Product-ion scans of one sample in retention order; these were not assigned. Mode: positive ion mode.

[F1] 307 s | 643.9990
134.9957   58; 206.0364   68; 242.8946   66; 245.0051   90;
269.9325   58; 270.0019   61; 281.8771   71; 300.0185   66;
300.1451   63; 335.1906   55; 356.0007   58; 377.9685   92;
386.8444   84; 391.7621   53; 426.6950   58; 457.1908   68;
469.3352   66; 499.7986   61; 522.1118   82; 544.0544   71;
583.8257   100; 642.0804   61

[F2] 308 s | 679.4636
149.0949   3; 211.0166   4; 279.2352   3; 289.0307   3;
292.9146   4; 297.0636   3; 353.1860   3; 388.0165   4;
396.0702   3; 495.1444   3; 520.2736   3; 540.5076   3;
562.0566   3; 588.4879   3; 596.9757   3; 635.9926   3;
636.2915   3; 640.0872   3; 671.0289   3; 676.5016   4;
676.5413   3; 679.4619   100

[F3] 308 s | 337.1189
149.1267   66; 158.9941   63; 168.8566   54; 192.1178   86;
193.0802   91; 197.0560   49; 209.0364   83; 214.0325   60;
219.1340   57; 229.1324   51; 245.0805   80; 245.1040   60;
248.0089   63; 248.3065   49; 249.0906   86; 252.9494   51;
282.9895   89; 291.1549   74; 300.9785   54; 313.0099   100;
318.2081   54; 330.1758   71

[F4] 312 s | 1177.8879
339.2693   3; 357.2798   100; 358.2830   26; 359.2862   4;
375.2903   10; 785.5950   28; 786.5994   15; 787.6030   5

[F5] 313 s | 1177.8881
339.2680   3; 357.2797   100; 358.2827   27; 359.2861   4;
375.2902   11; 785.5939   34; 786.5983   18; 787.5953   3

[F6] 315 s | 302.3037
97.0686   83; 113.0572   77; 121.0609   87; 123.1118   83;
144.1158   77; 154.9404   83; 180.1056   87; 186.0485   73;
189.1084   83; 203.0213   70; 234.1313   100; 241.1556   77;
245.1219   60; 245.9545   60; 246.0909   80; 273.1109   77;
274.8758   67; 280.9265   80; 282.8085   93; 284.3043   93;
293.1794   73; 300.2658   80

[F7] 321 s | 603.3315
122.0605   16; 140.0724   11; 152.0692   11; 188.0913   72;
189.0961   17; 206.1016   23; 220.0392   9; 294.0715   13;
299.2590   100; 300.2599   18; 341.3044   12; 342.0953   6;
500.2832   9; 518.2899   69; 519.2919   12; 548.3045   13;
566.3126   36; 567.3174   6; 584.3215   51; 585.3118   12;
585.3560   8; 603.3318   45

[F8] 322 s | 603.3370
122.0621   15; 140.0706   6; 152.0693   12; 170.0766   7;
188.0930   53; 206.1021   12; 220.0392   11; 299.2595   100;
300.2609   16; 304.0691   6; 341.3082   6; 342.3038   7;
500.2814   10; 501.2777   6; 518.2883   73; 519.2833   14;
520.2953   9; 566.3088   41; 567.3083   17; 584.3183   42;
585.3209   13; 603.3327   31

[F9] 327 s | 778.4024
106.0676   11; 122.0619   24; 141.0789   12; 188.0909   21;
220.0367   18; 235.8991   13; 313.2755   85; 314.2758   35;
371.8792   15; 403.2403   11; 450.3205   14; 514.2885   19;
532.3085   41; 534.3686   13; 544.3022   15; 559.1103   12;
581.4944   12; 635.7782   12; 715.0294   12; 724.3655   11;
760.4016   14; 778.3950   100

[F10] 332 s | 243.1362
85.1013   7; 93.0710   4; 98.9856   5; 105.0333   3;
116.0693   4; 137.0949   4; 145.0868   8; 161.0944   4;
184.0824   4; 200.9278   4; 203.9845   4; 204.0173   8;
225.1872   5; 243.1342   100

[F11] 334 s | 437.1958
85.1026   5; 155.0096   5; 163.1653   5; 211.0477   4;
216.0643   5; 244.0453   4; 268.2620   5; 297.2422   5;
299.0753   3; 299.2009   4; 299.2581   100; 300.2572   4;
345.6698   3; 379.2260   4; 399.6741   4; 422.2730   13;
434.7838   4; 435.1919   4; 437.1988   11

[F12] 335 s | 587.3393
97.1024   8; 122.0638   9; 123.1361   9; 124.0833   9;
136.0774   35; 154.0859   21; 170.0809   11; 172.0947   19;
234.0486   14; 299.2568   100; 300.2619   23; 308.0840   8;
343.1721   18; 408.3235   10; 435.1900   12; 502.2887   19;
514.3071   12; 532.3025   80; 533.3069   26; 550.3244   19;
551.3266   16; 587.3447   11

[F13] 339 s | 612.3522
122.0630   11; 140.0672   8; 141.0748   4; 152.0728   14;
170.0870   7; 188.0927   48; 189.0956   4; 206.1040   14;
220.0375   10; 276.0620   11; 313.2358   5; 313.2744   100;
314.2789   7; 494.1326   4; 504.5663   11; 514.2925   12;
528.2988   9; 529.3101   6; 532.3016   37; 562.3138   4;
580.3263   21; 598.3409   16

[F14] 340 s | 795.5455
139.1129   3; 167.0833   3; 176.0379   3; 176.9942   2;
207.0691   2; 265.9149   2; 272.9526   3; 274.0883   2;
283.0987   3; 322.2732   2; 352.9602   2; 406.9867   3;
443.3640   2; 449.7094   3; 486.2261   2; 631.1675   3;
631.5944   4; 647.7362   3; 755.7957   3; 761.5247   3;
793.4243   2; 795.5460   100

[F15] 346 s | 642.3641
122.0579   13; 140.0711   11; 154.9355   13; 188.0914   17;
189.0981   15; 190.9506   16; 191.0443   12; 213.9735   14;
304.0832   34; 339.2845   37; 434.2328   11; 445.2577   12;
454.2016   12; 539.2834   24; 557.2944   27; 558.3471   16;
575.2367   12; 598.3087   16; 624.3599   12; 639.2394   15;
639.3372   12; 642.3614   100

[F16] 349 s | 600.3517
122.0597   23; 152.0722   30; 188.0927   54; 206.0997   23;
220.0343   25; 221.1274   12; 276.0576   20; 313.2767   25;
314.2840   19; 341.3134   28; 342.3066   12; 472.2898   14;
498.2977   17; 516.2624   13; 516.3118   100; 517.3199   29;
546.3154   15; 564.3333   47; 566.3021   15; 583.3374   32;
598.4636   13; 600.3556   45

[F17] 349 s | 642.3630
133.0906   12; 136.9210   9; 142.0491   10; 152.0693   15;
154.9369   22; 170.0823   9; 172.9443   15; 188.0917   19;
286.0751   10; 339.2902   100; 340.2841   11; 470.9153   8;
474.0746   15; 521.2411   9; 539.2711   15; 557.2841   31;
558.3167   24; 559.3332   12; 580.2960   15; 588.3408   8;
606.3538   19; 642.3622   87

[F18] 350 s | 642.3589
136.9234   7; 154.9285   10; 172.9447   8; 188.0928   40;
224.1150   9; 339.2892   33; 340.2979   8; 539.2175   7;
539.2719   15; 540.2709   15; 540.3142   7; 557.2854   19;
558.3179   33; 559.3189   8; 580.2941   11; 598.3062   10;
606.3381   24; 607.3569   10; 624.3583   16; 625.3652   8;
640.3644   8; 642.3608   100

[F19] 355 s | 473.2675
120.9665   13; 136.9309   9; 141.0884   7; 145.9984   8;
195.0028   11; 197.9819   7; 210.9630   9; 313.2473   7;
313.2745   18; 353.2693   11; 389.1889   7; 415.2154   24;
433.2350   100; 434.2462   16; 442.0909   7; 443.2419   9;
449.1749   7; 458.3403   8; 470.3233   9; 471.3345   8;
471.3803   7; 473.2666   13

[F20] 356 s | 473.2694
101.9667   5; 120.9671   7; 154.9470   6; 164.0125   9;
190.9633   6; 195.0013   7; 308.9455   6; 313.2726   43;
321.8292   5; 390.2502   6; 415.2253   17; 423.3481   7;
429.2359   7; 433.2328   100; 434.2352   25; 445.1685   7;
450.2049   6; 452.2440   6; 452.7697   6; 467.2032   6;
470.3289   14; 471.3275   7

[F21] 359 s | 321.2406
111.1143   3; 123.0924   3; 140.0708   3; 149.0932   4;
167.1118   4; 172.9527   3; 201.1279   3; 203.1780   4;
209.1142   4; 221.1864   3; 260.0086   4; 263.2326   9;
281.2432   4; 286.9825   4; 288.1448   5; 294.1059   4;
304.2515   3; 318.2898   3; 319.1036   3; 319.1920   4;
319.2284   12; 321.2374   100

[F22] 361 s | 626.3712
122.0591   6; 127.0392   4; 188.0917   17; 202.0255   5;
220.0419   5; 245.9381   4; 289.9471   4; 327.2855   7;
339.2882   7; 394.9692   4; 474.2845   4; 541.0052   5;
542.3260   16; 543.3436   4; 590.3459   7; 622.0298   7;
622.9655   6; 623.0332   100; 623.3206   4; 623.4452   5;
624.0386   16; 626.3759   11

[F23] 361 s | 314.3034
81.0697   7; 86.0511   9; 105.0290   8; 112.9938   10;
136.9258   9; 148.0908   8; 149.0582   10; 189.1124   7;
190.0966   7; 193.0081   7; 235.9993   8; 254.2785   8;
268.2979   10; 268.8726   7; 270.2829   7; 282.3129   8;
284.2956   11; 288.0336   11; 295.2052   8; 296.3031   9;
308.3144   7; 314.3025   100

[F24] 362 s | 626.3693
122.0607   13; 188.0932   7; 210.9238   5; 289.9423   4;
332.9575   4; 339.2884   7; 377.1291   4; 475.9875   4;
541.0087   7; 542.3279   24; 543.3314   4; 546.3281   5;
559.0166   5; 572.3312   7; 590.3528   6; 608.3518   8;
612.3512   4; 622.0245   4; 623.0348   100; 623.3382   8;
624.0353   21; 626.3676   21

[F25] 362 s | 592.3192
180.1013   45; 181.1056   6; 182.1127   7; 185.1029   5;
196.0987   8; 257.1711   6; 270.1410   8; 287.1411   7;
299.1376   32; 300.1444   9; 301.1546   100; 302.1617   25;
303.1695   41; 304.1746   8; 343.1599   21; 344.1657   16;
451.0123   7; 455.7159   6; 466.2264   17; 543.3224   6;
589.0657   6; 592.3156   17

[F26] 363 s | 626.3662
122.0570   7; 152.0688   7; 172.0981   4; 188.0931   14;
234.0502   4; 246.9213   7; 276.0703   4; 285.9429   5;
327.2931   8; 339.2961   4; 351.9566   6; 542.3209   11;
543.3364   5; 572.3245   6; 590.3344   8; 608.3575   9;
612.3583   4; 622.0355   6; 623.0369   100; 623.0947   5;
624.0314   23; 626.3572   8

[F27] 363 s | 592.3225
115.0796   4; 180.1039   40; 199.0887   7; 234.0526   5;
242.1432   5; 259.1420   7; 273.1555   5; 274.1605   6;
274.2388   4; 299.1407   27; 300.1416   5; 301.1062   6;
301.1550   100; 302.1223   6; 302.1579   33; 303.1721   39;
343.1685   14; 466.2366   12; 467.2148   5; 467.2391   7;
590.3080   7; 592.3226   16

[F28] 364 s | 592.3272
180.1036   48; 181.1042   5; 202.1391   6; 225.1022   7;
229.1370   5; 234.0590   4; 242.1387   4; 259.1446   5;
273.1599   5; 286.1241   5; 299.1495   5; 301.1549   100;
302.1622   6; 303.1702   34; 304.1771   7; 343.1672   17;
344.1673   8; 464.2166   4; 466.2687   5; 589.3077   4;
590.2802   4; 592.3276   16

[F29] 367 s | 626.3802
122.0624   9; 188.0927   17; 201.0608   6; 243.9386   8;
245.9426   12; 268.9245   5; 276.0674   10; 289.9425   6;
290.9369   8; 327.2875   5; 333.9584   6; 339.2953   7;
476.9905   6; 541.0087   5; 542.3162   11; 543.3220   6;
590.3272   8; 622.0259   9; 622.9249   8; 623.0327   100;
624.0338   42; 626.3743   18

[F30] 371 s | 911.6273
87.0460   3; 104.1054   7; 311.2159   3; 313.2664   3;
316.1029   3; 372.1151   3; 437.1966   3; 448.2067   3;
454.2948   8; 455.3063   4; 458.3148   3; 476.2739   9;
519.2977   4; 553.7949   4; 614.2783   3; 644.0388   3;
828.3531   3; 849.4639   4; 887.5642   5; 907.0392   3;
907.6788   8; 911.6288   100

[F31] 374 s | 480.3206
121.1014   3; 135.1216   3; 136.9332   3; 155.0067   4;
198.0517   4; 216.0630   6; 308.2981   9; 339.2091   4;
339.2906   100; 340.2953   36; 341.3065   4; 413.9874   3;
419.2592   4; 456.2524   3; 462.2987   9; 463.2830   7;
477.2679   4

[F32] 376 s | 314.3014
109.0994   13; 112.0853   11; 149.0095   11; 149.0613   100;
176.1218   19; 178.0762   13; 179.0104   11; 205.0199   16;
206.9537   20; 226.1552   11; 266.2380   11; 266.2856   13;
266.9209   12; 268.3094   12; 274.0178   20; 274.1311   18;
279.2301   12; 279.2523   17; 281.1759   12; 286.1553   12;
306.1180   11; 312.3752   17

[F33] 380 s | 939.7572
321.2117   10; 339.2219   40; 340.2249   9; 345.2387   21;
357.2321   50; 358.2354   10; 375.2433   21; 376.2459   4;
639.4890   100; 640.4927   39; 641.4970   8

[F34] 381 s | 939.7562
321.2111   6; 339.2202   29; 340.2256   10; 345.2379   9;
357.2325   38; 358.2361   9; 375.2429   17; 376.2435   3;
639.4883   100; 640.4920   39; 641.4927   9

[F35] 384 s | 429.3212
85.0267   10; 116.0680   5; 215.0181   4; 231.1059   4;
243.2108   5; 253.1492   5; 255.2072   5; 282.8856   4;
317.1852   7; 324.2469   5; 326.2290   4; 341.2089   4;
341.2481   5; 357.2769   8; 376.2400   5; 400.2301   7;
401.2419   4; 414.3143   5; 423.2478   6; 426.3587   17;
427.3568   15; 429.3203   100

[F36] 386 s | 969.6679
159.0104   4; 249.9994   5; 289.0239   5; 290.0191   4;
300.0677   4; 346.1448   5; 350.9406   6; 366.0274   5;
398.6692   4; 429.2682   6; 437.2178   5; 472.8567   6;
499.9853   5; 503.2957   5; 512.2865   6; 543.8692   4;
558.2902   4; 690.3621   6; 693.1282   4; 733.3558   4;
889.2608   5; 969.6741   100

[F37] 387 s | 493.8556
85.0283   40; 88.0387   40; 99.9872   36; 118.0966   37;
162.0535   34; 166.0592   34; 171.0626   37; 184.0734   90;
225.0790   34; 226.9023   36; 251.9204   51; 273.1839   46;
296.9886   37; 300.3193   47; 322.3447   47; 353.3064   100;
409.0738   41; 412.2219   39; 458.0144   37; 463.0423   47;
464.3137   36; 491.3989   46

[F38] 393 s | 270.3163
85.1007   4; 172.9706   6; 178.9836   5; 190.9690   6;
200.9145   6; 207.0573   6; 209.1607   4; 219.1257   6;
242.1638   7; 270.3185   100

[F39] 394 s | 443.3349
115.0857   6; 122.1015   6; 165.0906   14; 193.0875   8;
202.0379   7; 216.9219   6; 254.0844   8; 259.1800   8;
263.1610   9; 296.1815   9; 299.2684   8; 300.2629   9;
305.2136   10; 329.8623   10; 341.0941   9; 355.8736   10;
389.0520   7; 392.9493   9; 398.2977   7; 425.1461   6;
427.2905   7; 443.3386   100

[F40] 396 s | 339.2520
93.0299   6; 149.1260   6; 163.1491   6; 214.9935   4;
220.9742   4; 231.0847   6; 252.8803   4; 265.2142   9;
278.2094   5; 305.0160   9; 319.3007   6; 336.7485   6;
337.1047   100; 337.1649   6; 339.2487   59

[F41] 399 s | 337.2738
81.0657   6; 95.0842   8; 119.0875   4; 123.0806   4;
137.1336   5; 149.1289   6; 151.1519   6; 164.0074   5;
171.1403   8; 175.1440   4; 182.0923   4; 189.1347   4;
212.9725   5; 262.2519   5; 263.1857   5; 263.2364   9;
263.7809   5; 269.1183   6; 273.2264   5; 318.1489   4;
321.3139   4; 337.2773   100

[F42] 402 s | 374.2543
81.0726   69; 93.0677   66; 95.0737   69; 112.0273   74;
123.1168   57; 131.0025   66; 167.0254   71; 177.1689   77;
195.1266   63; 206.1211   97; 208.1115   74; 227.1388   49;
263.2475   100; 287.0916   66; 312.1809   60; 312.3202   69;
316.1710   71; 320.1907   51; 337.1964   54; 355.2517   71;
371.7466   77; 372.3199   80

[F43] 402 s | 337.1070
83.0832   4; 147.1195   4; 163.1480   4; 197.0590   5;
198.9612   3; 206.1050   4; 209.0217   5; 213.9927   4;
263.2389   4; 297.1797   5; 298.1777   3; 300.1335   5;
319.1843   4; 319.2740   3; 319.3426   7; 337.1052   100

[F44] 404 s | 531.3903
126.0287   5; 159.0760   3; 184.0715   5; 198.0469   5;
201.0439   3; 229.1198   3; 233.9825   4; 237.9979   3;
280.9294   6; 309.1673   3; 328.2020   3; 337.1942   6;
337.2831   3; 338.2118   10; 354.1836   4; 381.3083   5;
394.2379   3; 427.1740   4; 447.1316   3; 502.2137   4;
515.1550   4; 531.3883   100

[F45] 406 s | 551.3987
75.0463   6; 149.0108   10; 166.0972   6; 196.8723   6;
197.1211   11; 206.1254   18; 243.1390   11; 319.1912   8;
337.1697   6; 337.2133   33; 337.2734   8; 338.2104   17;
355.2206   11; 374.1700   6; 374.2177   20; 374.2600   100;
374.7619   78; 375.1981   9; 375.2555   9; 449.3111   6;
507.0141   8; 549.3834   6

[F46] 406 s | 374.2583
86.0956   22; 95.0825   20; 97.0995   25; 107.0833   19;
109.0960   20; 113.1097   20; 123.1122   31; 131.0032   28;
138.9031   22; 145.1051   19; 185.0399   21; 206.1283   21;
211.0295   19; 239.1796   25; 263.2384   35; 337.2118   24;
337.9544   21; 339.2127   23; 355.2181   19; 355.7449   48;
372.2806   23; 374.2592   100

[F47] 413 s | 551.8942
101.0981   42; 103.0490   37; 104.1075   42; 117.0920   88;
173.0160   42; 175.1324   100; 185.9893   56; 202.1388   41;
206.1410   39; 207.0169   44; 244.1724   39; 273.1871   54;
310.1829   42; 341.0306   44; 369.3160   44; 389.2472   58;
399.1699   49; 498.2411   39; 508.5080   56; 545.2921   41;
547.9049   42; 549.4017   42

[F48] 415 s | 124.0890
84.9615   5; 107.0560   7; 116.9736   4; 124.0869   100

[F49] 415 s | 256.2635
85.0933   4; 88.0774   8; 95.0835   4; 116.9668   4;
126.0337   8; 130.0842   4; 144.1034   11; 146.9648   7;
155.0982   10; 163.1159   5; 167.1441   5; 171.0656   6;
177.1586   7; 178.0637   5; 181.1045   7; 189.9987   5;
191.1426   6; 202.0892   6; 208.0466   4; 227.1341   5;
253.0481   6; 256.2661   100

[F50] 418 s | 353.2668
93.0361   7; 113.0267   5; 147.1165   4; 158.9652   5;
188.9855   6; 217.0667   5; 218.9164   4; 233.1410   4;
243.2239   6; 275.2426   5; 275.2709   6; 304.1014   5;
311.2934   9; 318.2173   4; 330.1957   4; 330.8804   5;
332.2084   5; 333.3166   7; 335.2075   6; 351.0632   4;
351.1610   6; 353.2675   100

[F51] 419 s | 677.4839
86.0940   7; 168.1068   4; 184.0724   6; 198.0315   4;
270.2946   4; 295.1177   5; 308.2988   7; 339.2242   5;
349.1317   6; 354.3982   9; 386.1668   6; 460.3011   6;
521.5071   5; 538.5120   11; 539.1571   4; 539.3195   4;
539.4785   5; 539.5242   6; 641.0604   6; 659.3748   6;
673.5466   4; 677.4828   100

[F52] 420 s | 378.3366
80.9494   6; 95.0821   7; 98.9866   11; 150.1102   7;
155.0186   13; 195.0285   5; 215.1031   5; 234.9664   6;
272.1906   5; 311.1923   15; 321.2634   5; 357.1974   6;
359.3375   8; 378.3396   100

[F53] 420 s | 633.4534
100.0498   3; 175.0417   6; 184.0624   5; 197.0420   3;
212.1963   5; 231.0921   3; 257.0764   4; 274.0973   4;
317.1681   4; 317.2192   6; 331.1066   3; 337.1364   3;
390.2412   3; 455.4269   3; 494.4883   4; 503.3063   3;
568.2947   3; 586.3817   3; 623.3669   4; 630.3661   4;
630.4038   4; 633.4570   100

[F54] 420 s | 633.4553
143.0785   6; 154.9908   5; 170.0788   4; 188.0863   5;
203.1494   6; 207.2069   6; 264.9973   6; 307.1239   4;
362.8872   5; 409.8150   5; 443.1602   5; 460.2458   5;
460.9569   5; 503.2805   5; 530.7241   5; 534.2224   4;
585.5431   4; 623.2753   5; 631.3111   5; 631.3929   4;
631.4614   5; 633.4604   100

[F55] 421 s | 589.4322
125.8438   8; 138.0472   8; 164.0694   5; 184.0087   5;
187.0694   5; 197.2239   5; 198.1097   6; 204.1270   5;
256.1172   5; 264.2726   5; 299.1370   10; 313.2736   5;
317.2070   6; 343.1673   18; 344.1850   11; 381.0269   5;
412.7668   6; 465.2262   5; 489.6787   6; 490.1013   5;
514.3059   8; 589.4258   100

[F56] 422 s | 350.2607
81.0722   22; 112.0296   21; 131.0016   22; 148.0878   11;
159.9987   15; 179.1055   12; 183.0787   16; 191.0795   12;
223.0413   14; 231.1419   30; 236.0131   12; 239.2343   12;
296.1960   15; 303.1740   11; 303.2421   11; 307.1694   19;
313.2751   68; 314.2425   14; 331.2155   31; 332.2229   27;
333.3037   15; 350.2603   100

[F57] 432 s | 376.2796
81.0685   32; 83.0871   68; 95.0872   45; 135.1162   68;
137.1333   92; 155.0067   43; 159.1187   36; 160.0752   34;
163.1069   41; 185.0071   55; 217.1059   49; 223.0509   55;
247.2452   32; 265.2493   100; 266.2581   41; 316.1894   40;
319.1990   43; 337.2145   89; 340.2860   49; 355.2659   41;
357.2783   49; 357.3102   41

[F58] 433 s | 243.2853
85.1026   47; 89.0592   37; 107.9692   25; 144.1049   18;
241.2630   21; 243.2893   100

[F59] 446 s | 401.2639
107.0496   8; 109.0997   8; 115.9647   9; 117.0579   9;
119.0104   22; 120.0810   16; 121.1045   6; 134.0533   14;
155.0105   6; 177.0010   7; 192.1113   7; 271.1220   11;
309.3250   8; 327.2284   34; 328.2416   10; 351.9530   8;
364.1849   8; 377.9942   7; 399.2171   13; 399.3067   19;
399.3521   8; 401.2673   100

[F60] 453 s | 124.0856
123.0926   14; 123.9658   2; 124.0325   4; 124.0868   100

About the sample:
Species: Homo sapiens
MS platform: impact
Extract: ethanol-water (9:1)
Method: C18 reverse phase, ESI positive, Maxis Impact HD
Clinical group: healthy
Time: day 12
Material: feces
Project: Malawi Legume Study
Keywords: Stool, metabolomics
